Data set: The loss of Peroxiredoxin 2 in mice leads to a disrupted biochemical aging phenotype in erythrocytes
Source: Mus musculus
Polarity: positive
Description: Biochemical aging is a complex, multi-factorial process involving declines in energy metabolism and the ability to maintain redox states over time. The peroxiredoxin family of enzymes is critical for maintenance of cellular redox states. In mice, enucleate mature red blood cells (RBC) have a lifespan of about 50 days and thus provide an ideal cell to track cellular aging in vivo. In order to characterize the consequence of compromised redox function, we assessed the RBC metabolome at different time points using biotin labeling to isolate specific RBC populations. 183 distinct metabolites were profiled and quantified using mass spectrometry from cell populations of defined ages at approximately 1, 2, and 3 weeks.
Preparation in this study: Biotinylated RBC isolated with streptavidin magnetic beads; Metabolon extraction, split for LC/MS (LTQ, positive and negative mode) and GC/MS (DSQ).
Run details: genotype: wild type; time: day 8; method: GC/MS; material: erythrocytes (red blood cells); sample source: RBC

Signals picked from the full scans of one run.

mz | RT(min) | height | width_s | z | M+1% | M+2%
281.2 | 6.20 | 4.6e5 | 2 | - | - | -
57.1 | 6.20 | 4.5e5 | 1 | - | - | -
292.9 | 6.20 | 4.1e5 | 2 | - | - | -
311.3 | 6.20 | 4.1e5 | 1 | - | - | -
58.1 | 6.20 | 3.8e5 | 1 | - | - | -
70.1 | 6.20 | 3.7e5 | 1 | - | - | -
291.8 | 6.20 | 3.6e5 | 2 | - | - | -
116.1 | 6.20 | 3.5e5 | 1 | - | - | -
120.1 | 6.20 | 3.5e5 | 1 | - | - | -
89.0 | 6.20 | 3.3e5 | 1 | - | - | -
267.1 | 6.20 | 3.3e5 | 1 | - | - | -
55.1 | 6.20 | 3.2e5 | 1 | - | - | -
78.1 | 6.20 | 3.1e5 | 1 | - | - | -
204.2 | 6.20 | 3.1e5 | 1 | - | - | -
253.0 | 6.20 | 3.1e5 | 1 | - | - | -
286.1 | 6.20 | 2.9e5 | 1 | - | - | -
222.1 | 6.20 | 2.8e5 | 1 | - | - | -
104.1 | 6.20 | 2.7e5 | 1 | - | - | -
114.3 | 6.20 | 2.6e5 | 2 | - | - | -
118.0 | 6.20 | 2.6e5 | 1 | - | - | -
162.2 | 6.21 | 7.9e5 | 1 | - | - | -
127.2 | 6.23 | 2.7e5 | 2 | - | - | -
170.2 | 6.24 | 4.0e5 | 1 | - | - | -
72.3 | 6.42 | 4.3e5 | 1 | - | - | -
73.0 | 6.42 | 1.7e6 | 2 | 1 | 8 | -
142.1 | 6.44 | 7.7e5 | 1 | - | - | -
112.2 | 6.46 | 8.1e5 | 1 | 1 | 7 | 4
56.1 | 6.46 | 3.1e5 | 2 | - | - | -
295.1 | 6.76 | 4.3e5 | 2 | - | - | -
209.1 | 6.76 | 2.7e5 | 2 | 1 | 21 | -
73.0 | 6.76 | 3.1e6 | 2 | 1 | 8 | -
207.1 | 6.78 | 1.8e6 | 2 | 1 | 21 | -
299.2 | 6.78 | 2.6e5 | 2 | - | - | -
73.1 | 6.92 | 2.2e6 | 2 | 1 | 8 | 18
204.2 | 6.92 | 1.9e6 | 1 | 1 | 15 | 11
218.1 | 6.92 | 1.4e6 | 1 | 1 | 19 | 8
241.1 | 6.92 | 1.2e6 | 1 | 1 | 18 | 8
216.2 | 7.04 | 3.9e5 | 1 | - | - | -
75.1 | 7.05 | 3.2e5 | 1 | - | - | -
72.1 | 7.05 | 3.1e5 | 1 | - | - | -
